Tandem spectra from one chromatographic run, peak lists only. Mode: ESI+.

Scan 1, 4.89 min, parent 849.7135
Mass | Intensity %
:-: | :-:
341.187 | 100
244.133 | 56
365.199 | 36
478.285 | 21
342.189 | 19
120.083 | 13
245.135 | 10
395.236 | 10
251.153 | 9
110.073 | 8

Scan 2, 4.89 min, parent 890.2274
Mass | Intensity %
:-: | :-:
341.187 | 100
583.334 | 40
244.133 | 39
725.430 | 33
227.106 | 30
475.229 | 30
326.175 | 24
342.189 | 23
626.359 | 15
707.416 | 15

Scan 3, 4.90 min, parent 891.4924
Mass | Intensity %
:-: | :-:
341.187 | 100
244.134 | 34
342.190 | 24
583.332 | 20
725.432 | 18
227.107 | 16
475.229 | 15
326.175 | 11
245.122 | 11
296.202 | 10

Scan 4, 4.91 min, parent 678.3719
Mass | Intensity %
:-: | :-:
227.107 | 100
621.361 | 68
199.111 | 46
622.364 | 32
326.177 | 31
491.258 | 28
166.090 | 26
265.159 | 21
550.322 | 20
522.327 | 17

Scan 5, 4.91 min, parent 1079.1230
Mass | Intensity %
:-: | :-:
1075.546 | 100
642.290 | 83
1052.106 | 74
612.277 | 72
441.314 | 69
1051.606 | 60
385.182 | 59
357.187 | 59
1052.607 | 47
513.240 | 44

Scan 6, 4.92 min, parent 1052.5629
Mass | Intensity %
:-: | :-:
491.258 | 100
735.384 | 82
1052.563 | 56
736.387 | 36
326.176 | 34
227.106 | 32
492.262 | 27
806.422 | 23
570.302 | 17
562.311 | 16

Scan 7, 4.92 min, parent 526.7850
Mass | Intensity %
:-: | :-:
120.084 | 100
217.136 | 47
227.106 | 45
219.153 | 40
245.133 | 38
247.148 | 25
166.089 | 23
199.111 | 20
326.176 | 16
169.099 | 15

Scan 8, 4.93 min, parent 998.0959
Mass | Intensity %
:-: | :-:
998.096 | 100
405.220 | 72
534.265 | 62
258.113 | 54
249.164 | 37
441.314 | 32
277.159 | 28
136.078 | 25
101.074 | 21
211.148 | 20

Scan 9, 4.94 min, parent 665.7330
Mass | Intensity %
:-: | :-:
136.078 | 100
249.165 | 90
231.174 | 59
405.218 | 50
86.099 | 47
258.114 | 46
277.159 | 39
169.135 | 38
534.264 | 36
292.134 | 33

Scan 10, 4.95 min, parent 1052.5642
Mass | Intensity %
:-: | :-:
491.259 | 100
735.382 | 78
1052.560 | 51
341.187 | 47
360.196 | 47
245.118 | 46
736.382 | 35
227.106 | 34
342.186 | 33
492.261 | 29

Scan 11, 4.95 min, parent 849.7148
Mass | Intensity %
:-: | :-:
341.188 | 100
244.134 | 48
365.200 | 39
478.284 | 20
342.192 | 17
120.084 | 15
110.074 | 13
245.133 | 11
366.203 | 9
526.280 | 9

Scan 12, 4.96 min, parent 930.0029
Mass | Intensity %
:-: | :-:
314.177 | 100
341.188 | 31
217.122 | 31
251.144 | 19
583.335 | 16
299.166 | 16
315.180 | 15
279.142 | 13
281.154 | 13
342.190 | 12

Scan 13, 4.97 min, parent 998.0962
Mass | Intensity %
:-: | :-:
341.188 | 100
314.178 | 85
998.098 | 65
405.222 | 43
534.263 | 42
203.106 | 33
249.164 | 32
244.135 | 30
258.114 | 29
136.078 | 27

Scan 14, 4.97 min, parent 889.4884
Mass | Intensity %
:-: | :-:
314.177 | 100
173.132 | 67
217.122 | 36
201.126 | 34
341.188 | 33
302.176 | 23
187.148 | 21
315.180 | 17
284.165 | 17
244.133 | 15

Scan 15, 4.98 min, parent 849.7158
Mass | Intensity %
:-: | :-:
341.188 | 100
244.133 | 67
365.199 | 47
342.189 | 28
478.285 | 24
120.083 | 22
245.135 | 13
147.078 | 11
136.079 | 11
395.237 | 11

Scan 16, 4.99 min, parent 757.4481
Mass | Intensity %
:-: | :-:
231.175 | 100
307.207 | 92
335.203 | 83
230.142 | 73
277.195 | 70
317.191 | 66
86.099 | 60
305.192 | 57
755.373 | 54
325.218 | 49

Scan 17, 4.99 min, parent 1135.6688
Mass | Intensity %
:-: | :-:
441.316 | 100
335.204 | 94
1108.151 | 93
755.374 | 89
307.207 | 70
1108.652 | 68
317.193 | 61
1109.151 | 60
725.366 | 54
498.268 | 46

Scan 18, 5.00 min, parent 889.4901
Mass | Intensity %
:-: | :-:
314.177 | 100
173.132 | 84
341.188 | 42
201.127 | 34
217.123 | 31
187.147 | 23
302.178 | 21
244.133 | 18
315.177 | 17
110.074 | 14

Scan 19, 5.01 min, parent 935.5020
Mass | Intensity %
:-: | :-:
341.189 | 100
244.133 | 35
342.190 | 28
640.382 | 21
395.236 | 20
392.200 | 17
120.085 | 17
147.080 | 15
323.177 | 15
526.277 | 13

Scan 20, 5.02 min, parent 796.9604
Mass | Intensity %
:-: | :-:
292.138 | 100
205.103 | 66
188.077 | 39
242.158 | 32
420.201 | 32
211.151 | 31
473.231 | 27
402.190 | 27
183.153 | 27
604.328 | 25

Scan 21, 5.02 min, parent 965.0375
Mass | Intensity %
:-: | :-:
640.384 | 100
392.204 | 76
341.192 | 56
323.181 | 52
120.085 | 41
641.387 | 39
410.214 | 33
491.277 | 32
244.137 | 23
278.157 | 21

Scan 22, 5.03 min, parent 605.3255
Mass | Intensity %
:-: | :-:
120.085 | 100
339.212 | 54
245.194 | 32
355.109 | 27
410.250 | 26
373.118 | 22
86.099 | 18
228.177 | 17
327.111 | 17
345.120 | 17

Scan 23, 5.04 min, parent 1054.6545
Mass | Intensity %
:-: | :-:
1054.654 | 100
647.360 | 77
292.139 | 51
421.186 | 48
227.183 | 47
136.081 | 45
441.322 | 37
518.313 | 29
199.187 | 28
258.117 | 25

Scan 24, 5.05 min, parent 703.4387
Mass | Intensity %
:-: | :-:
136.080 | 100
199.188 | 87
227.183 | 77
292.138 | 73
231.178 | 69
86.101 | 64
421.185 | 48
258.116 | 40
647.360 | 39
181.102 | 38

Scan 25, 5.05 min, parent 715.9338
Mass | Intensity %
:-: | :-:
365.205 | 100
478.293 | 77
292.139 | 66
188.077 | 61
688.437 | 57
205.104 | 56
393.248 | 43
211.151 | 31
689.440 | 30
479.296 | 25

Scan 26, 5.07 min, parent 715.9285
Mass | Intensity %
:-: | :-:
365.202 | 100
478.289 | 76
188.075 | 54
292.136 | 53
205.102 | 52
688.430 | 49
227.109 | 39
393.248 | 30
366.203 | 26
211.148 | 24

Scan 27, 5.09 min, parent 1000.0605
Mass | Intensity %
:-: | :-:
245.119 | 100
583.339 | 63
341.190 | 26
584.343 | 25
136.080 | 24
340.169 | 24
342.190 | 24
197.134 | 20
638.366 | 20
120.084 | 18

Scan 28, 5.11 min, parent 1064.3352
Mass | Intensity %
:-: | :-:
341.190 | 100
244.135 | 28
342.194 | 18
173.133 | 10
395.239 | 6
201.129 | 6
488.262 | 6
302.179 | 6
245.136 | 6
120.085 | 6

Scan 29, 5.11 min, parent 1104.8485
Mass | Intensity %
:-: | :-:
341.190 | 100
244.134 | 25
342.193 | 18
488.264 | 9
395.238 | 7
120.084 | 6
526.284 | 6
281.154 | 5
245.135 | 5
299.167 | 4

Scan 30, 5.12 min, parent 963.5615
Mass | Intensity %
:-: | :-:
136.079 | 100
231.176 | 86
169.138 | 84
299.216 | 78
928.521 | 75
929.023 | 74
798.437 | 60
798.942 | 57
871.974 | 56
441.317 | 55

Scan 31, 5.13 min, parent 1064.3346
Mass | Intensity %
:-: | :-:
341.190 | 100
244.135 | 28
342.193 | 16
173.133 | 13
302.178 | 8
245.136 | 7
526.284 | 6
120.084 | 6
395.237 | 6
488.259 | 6

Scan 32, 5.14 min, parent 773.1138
Mass | Intensity %
:-: | :-:
200.145 | 100
583.338 | 80
227.108 | 52
342.190 | 40
475.235 | 34
638.366 | 33
584.340 | 30
455.275 | 30
326.179 | 29
228.139 | 27

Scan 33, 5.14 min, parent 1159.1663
Mass | Intensity %
:-: | :-:
475.235 | 100
1057.565 | 60
583.338 | 49
227.108 | 40
326.178 | 39
1058.568 | 30
476.238 | 22
584.342 | 17
638.366 | 15
1032.633 | 15

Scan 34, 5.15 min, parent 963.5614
Mass | Intensity %
:-: | :-:
136.079 | 100
169.139 | 67
231.176 | 64
197.133 | 60
183.154 | 57
211.149 | 47
120.083 | 47
299.214 | 46
583.338 | 46
86.100 | 41

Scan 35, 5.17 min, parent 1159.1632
Mass | Intensity %
:-: | :-:
475.233 | 100
1057.564 | 63
583.339 | 46
1058.563 | 35
326.179 | 34
227.108 | 32
1032.632 | 27
476.240 | 27
136.079 | 25
341.189 | 19

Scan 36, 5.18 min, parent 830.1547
Mass | Intensity %
:-: | :-:
440.228 | 100
231.176 | 75
553.315 | 67
410.216 | 60
523.304 | 52
169.138 | 51
327.143 | 49
136.079 | 45
86.100 | 37
211.151 | 36

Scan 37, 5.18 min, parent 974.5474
Mass | Intensity %
:-: | :-:
365.201 | 100
392.201 | 88
478.288 | 66
323.179 | 62
491.272 | 49
120.084 | 45
410.212 | 45
840.498 | 38
393.206 | 35
526.280 | 31

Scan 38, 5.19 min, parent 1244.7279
Mass | Intensity %
:-: | :-:
440.228 | 100
553.315 | 99
441.318 | 79
327.140 | 60
973.489 | 55
410.218 | 51
1151.725 | 49
716.383 | 44
345.151 | 42
1244.732 | 41

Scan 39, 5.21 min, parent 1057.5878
Mass | Intensity %
:-: | :-:
583.336 | 100
245.120 | 82
475.233 | 78
227.109 | 59
638.366 | 52
326.177 | 41
584.338 | 40
455.277 | 35
342.189 | 33
340.168 | 31

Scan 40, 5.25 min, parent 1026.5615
Mass | Intensity %
:-: | :-:
300.198 | 100
201.127 | 88
136.080 | 45
173.133 | 44
475.232 | 39
340.167 | 33
583.335 | 30
638.362 | 28
227.107 | 28
463.267 | 27

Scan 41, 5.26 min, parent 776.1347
Mass | Intensity %
:-: | :-:
332.204 | 100
219.118 | 81
231.175 | 44
191.122 | 42
445.290 | 31
86.100 | 29
120.084 | 26
292.135 | 20
333.207 | 19
136.079 | 18

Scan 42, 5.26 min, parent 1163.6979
Mass | Intensity %
:-: | :-:
332.204 | 100
1163.698 | 60
445.290 | 52
219.118 | 45
865.462 | 42
441.317 | 31
608.356 | 29
360.200 | 28
1151.721 | 23
866.466 | 21

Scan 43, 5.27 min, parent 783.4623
Mass | Intensity %
:-: | :-:
219.117 | 100
332.204 | 99
191.122 | 60
231.176 | 53
120.084 | 47
86.099 | 32
136.078 | 31
445.290 | 28
333.211 | 21
211.149 | 20

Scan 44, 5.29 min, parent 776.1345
Mass | Intensity %
:-: | :-:
332.203 | 100
219.118 | 85
231.176 | 53
86.100 | 42
136.079 | 40
191.122 | 38
445.289 | 37
120.083 | 36
333.208 | 29
169.137 | 20

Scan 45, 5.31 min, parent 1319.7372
Mass | Intensity %
:-: | :-:
245.118 | 100
583.335 | 67
827.444 | 50
1032.628 | 33
455.275 | 25
342.189 | 23
828.447 | 22
341.185 | 21
638.354 | 19
197.134 | 17

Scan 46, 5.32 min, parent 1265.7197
Mass | Intensity %
:-: | :-:
245.118 | 100
583.336 | 60
827.446 | 48
638.363 | 20
828.453 | 18
1032.630 | 18
584.338 | 18
455.273 | 14
246.122 | 11
300.198 | 11

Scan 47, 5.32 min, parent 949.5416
Mass | Intensity %
:-: | :-:
245.118 | 100
583.337 | 40
340.168 | 24
300.196 | 22
827.448 | 21
455.275 | 21
201.129 | 20
120.084 | 18
584.341 | 17
342.187 | 17

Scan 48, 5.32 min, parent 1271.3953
Mass | Intensity %
:-: | :-:
245.118 | 100
583.337 | 57
827.446 | 37
455.275 | 22
1032.629 | 21
584.336 | 18
828.451 | 16
246.121 | 14
638.362 | 13
300.197 | 12

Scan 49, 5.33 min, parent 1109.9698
Mass | Intensity %
:-: | :-:
360.199 | 100
263.144 | 27
361.201 | 23
120.082 | 18
340.170 | 16
638.364 | 15
1032.641 | 14
136.079 | 13
933.548 | 12
1033.634 | 11

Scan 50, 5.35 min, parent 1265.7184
Mass | Intensity %
:-: | :-:
245.119 | 100
583.335 | 45
827.445 | 43
638.359 | 26
828.451 | 21
1032.627 | 21
584.335 | 18
455.276 | 15
340.169 | 14
1033.642 | 12

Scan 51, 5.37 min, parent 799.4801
Mass | Intensity %
:-: | :-:
402.246 | 100
515.333 | 60
289.160 | 57
261.164 | 45
231.175 | 35
403.248 | 31
516.335 | 22
136.079 | 21
678.399 | 21
114.093 | 20

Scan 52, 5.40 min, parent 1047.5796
Mass | Intensity %
:-: | :-:
475.231 | 100
583.336 | 83
227.106 | 68
1032.627 | 49
326.178 | 43
340.166 | 40
453.253 | 39
638.364 | 37
609.352 | 35
365.224 | 35

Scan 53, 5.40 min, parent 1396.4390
Mass | Intensity %
:-: | :-:
475.231 | 100
583.335 | 68
1057.557 | 65
1032.628 | 38
227.108 | 34
1058.560 | 33
326.176 | 32
638.361 | 29
476.234 | 27
584.337 | 22

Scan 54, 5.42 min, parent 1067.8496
Mass | Intensity %
:-: | :-:
300.199 | 100
340.168 | 94
583.334 | 94
1032.630 | 86
453.253 | 77
326.176 | 64
1033.630 | 64
638.364 | 63
227.107 | 57
201.128 | 48

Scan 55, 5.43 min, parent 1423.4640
Mass | Intensity %
:-: | :-:
583.335 | 100
638.365 | 87
1032.628 | 77
718.358 | 73
1300.691 | 61
1033.625 | 52
326.177 | 52
1301.690 | 47
584.337 | 37
300.196 | 30

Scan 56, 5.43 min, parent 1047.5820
Mass | Intensity %
:-: | :-:
475.230 | 100
583.332 | 75
227.106 | 54
326.175 | 48
340.168 | 46
453.256 | 35
638.361 | 34
609.352 | 30
1032.622 | 30
197.132 | 27

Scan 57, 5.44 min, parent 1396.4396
Mass | Intensity %
:-: | :-:
475.230 | 100
583.333 | 72
1057.556 | 59
1032.627 | 45
227.108 | 36
1058.557 | 34
326.178 | 31
1033.632 | 28
584.334 | 28
476.233 | 26

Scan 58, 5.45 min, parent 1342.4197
Mass | Intensity %
:-: | :-:
475.231 | 100
583.335 | 65
1057.556 | 43
326.178 | 33
227.107 | 33
1032.628 | 26
1058.561 | 25
476.234 | 25
638.362 | 24
584.334 | 21

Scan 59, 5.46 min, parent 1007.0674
Mass | Intensity %
:-: | :-:
583.336 | 100
227.107 | 90
475.231 | 89
300.197 | 62
340.167 | 52
326.176 | 47
201.127 | 39
638.362 | 33
453.254 | 32
455.272 | 31

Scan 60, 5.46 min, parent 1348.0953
Mass | Intensity %
:-: | :-:
475.231 | 100
583.336 | 51
1057.561 | 42
227.105 | 30
326.177 | 29
476.232 | 27
584.338 | 27
1058.561 | 22
1032.629 | 22
300.196 | 22

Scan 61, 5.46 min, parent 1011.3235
Mass | Intensity %
:-: | :-:
475.232 | 100
227.107 | 100
583.334 | 93
340.167 | 69
300.198 | 66
326.177 | 65
201.127 | 64
455.271 | 48
584.336 | 45
638.360 | 43

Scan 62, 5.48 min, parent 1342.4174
Mass | Intensity %
:-: | :-:
475.230 | 100
583.333 | 81
1057.553 | 49
227.106 | 42
326.177 | 41
1032.625 | 33
1058.561 | 28
476.234 | 27
638.363 | 26
584.337 | 23

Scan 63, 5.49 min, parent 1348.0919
Mass | Intensity %
:-: | :-:
475.229 | 100
583.335 | 56
326.178 | 38
1057.550 | 34
227.105 | 31
584.332 | 25
340.166 | 25
476.231 | 23
457.271 | 21
638.360 | 20

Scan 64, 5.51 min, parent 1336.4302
Mass | Intensity %
:-: | :-:
457.273 | 100
583.331 | 75
326.176 | 39
1039.601 | 38
227.106 | 37
638.362 | 36
1032.622 | 33
458.278 | 27
584.337 | 25
1040.597 | 22

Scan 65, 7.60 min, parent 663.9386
Mass | Intensity %
:-: | :-:
184.074 | 100
133.084 | 86
89.061 | 54
177.111 | 48
622.023 | 39
188.106 | 37
365.099 | 37

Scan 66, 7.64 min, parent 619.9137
Mass | Intensity %
:-: | :-:
540.006 | 100
558.015 | 35
323.257 | 32
477.990 | 29
475.994 | 18
393.972 | 17
455.989 | 14
413.975 | 13
415.975 | 13
541.009 | 10

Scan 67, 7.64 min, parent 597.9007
Mass | Intensity %
:-: | :-:
265.251 | 100
595.377 | 68
283.263 | 66
144.078 | 52
133.084 | 51
177.111 | 38

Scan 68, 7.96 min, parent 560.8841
Mass | Intensity %
:-: | :-:
133.090 | 100
144.079 | 85

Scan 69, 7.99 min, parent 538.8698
Mass | Intensity %
:-: | :-:
133.086 | 100
365.110 | 84
419.234 | 66
333.186 | 65
177.111 | 65

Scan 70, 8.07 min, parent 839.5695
Mass | Intensity %
:-: | :-:
839.572 | 100

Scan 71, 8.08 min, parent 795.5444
Mass | Intensity %
:-: | :-:
795.543 | 100
177.113 | 2
133.088 | 2

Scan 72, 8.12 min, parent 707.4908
Mass | Intensity %
:-: | :-:
707.491 | 100
707.606 | 2

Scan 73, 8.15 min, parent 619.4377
Mass | Intensity %
:-: | :-:
619.440 | 100
540.007 | 22
558.023 | 9
477.990 | 8
475.995 | 4
415.975 | 4
393.970 | 4
455.986 | 4
413.973 | 2
331.954 | 2

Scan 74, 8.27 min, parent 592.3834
Mass | Intensity %
:-: | :-:
592.380 | 100
184.075 | 17
144.078 | 8
221.139 | 4
589.364 | 3
589.546 | 3
367.246 | 3
275.155 | 3

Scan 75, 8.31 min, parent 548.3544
Mass | Intensity %
:-: | :-:
548.353 | 100
133.086 | 6
545.403 | 4
177.108 | 4
377.210 | 3

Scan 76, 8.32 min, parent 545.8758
Mass | Intensity %
:-: | :-:
133.084 | 100
365.101 | 89
89.062 | 87

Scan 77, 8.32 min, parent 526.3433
Mass | Intensity %
:-: | :-:
526.340 | 100
377.216 | 5
144.075 | 5

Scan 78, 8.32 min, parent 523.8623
Mass | Intensity %
:-: | :-:
133.087 | 100
89.061 | 85

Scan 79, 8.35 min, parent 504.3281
Mass | Intensity %
:-: | :-:
504.325 | 100
502.380 | 14
501.366 | 8
133.087 | 7
333.188 | 6
89.059 | 6

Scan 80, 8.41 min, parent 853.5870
Mass | Intensity %
:-: | :-:
853.585 | 100
89.062 | 3

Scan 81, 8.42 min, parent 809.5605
Mass | Intensity %
:-: | :-:
809.561 | 100
365.106 | 4
184.070 | 4
393.264 | 2

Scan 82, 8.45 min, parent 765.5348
Mass | Intensity %
:-: | :-:
765.532 | 100
393.262 | 96
394.265 | 24
283.226 | 2

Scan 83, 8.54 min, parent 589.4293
Mass | Intensity %
:-: | :-:
589.429 | 100
587.550 | 14
135.003 | 2

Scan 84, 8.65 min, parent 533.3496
Mass | Intensity %
:-: | :-:
533.349 | 100
135.002 | 4
133.087 | 3

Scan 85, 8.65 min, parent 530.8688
Mass | Intensity %
:-: | :-:
177.112 | 100
80.947 | 95

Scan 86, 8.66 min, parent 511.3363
Mass | Intensity %
:-: | :-:
511.332 | 100
133.084 | 6
135.000 | 6

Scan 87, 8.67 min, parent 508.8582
Mass | Intensity %
:-: | :-:
89.060 | 100

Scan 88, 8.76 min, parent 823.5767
Mass | Intensity %
:-: | :-:
823.577 | 100

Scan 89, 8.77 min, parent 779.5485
Mass | Intensity %
:-: | :-:
779.548 | 100
184.074 | 4
365.103 | 1
185.076 | 1

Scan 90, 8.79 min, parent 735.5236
Mass | Intensity %
:-: | :-:
735.523 | 100

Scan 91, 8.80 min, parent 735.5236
Mass | Intensity %
:-: | :-:
735.522 | 100
365.106 | 1

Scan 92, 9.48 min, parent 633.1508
Mass | Intensity %
:-: | :-:
633.150 | 100
357.067 | 6
225.045 | 4
355.069 | 3
301.063 | 3
356.074 | 3
287.009 | 3
300.063 | 3
223.066 | 3
299.061 | 2

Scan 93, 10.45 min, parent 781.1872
Mass | Intensity %
:-: | :-:
781.188 | 100
356.070 | 2
355.068 | 2
299.062 | 2
300.064 | 2

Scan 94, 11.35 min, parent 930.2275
Mass | Intensity %
:-: | :-:
930.227 | 100
365.106 | 9
295.896 | 7

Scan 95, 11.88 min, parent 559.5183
Mass | Intensity %
:-: | :-:
559.516 | 100
365.108 | 21
195.970 | 5
237.983 | 5
135.011 | 5

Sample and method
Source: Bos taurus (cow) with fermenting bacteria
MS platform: maXis
Run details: brand: Sun Valley Dairy; material: yogurt; extract: ethanol-water (19:1); method: C18 reverse phase, positive ESI, maXis Impact
Title: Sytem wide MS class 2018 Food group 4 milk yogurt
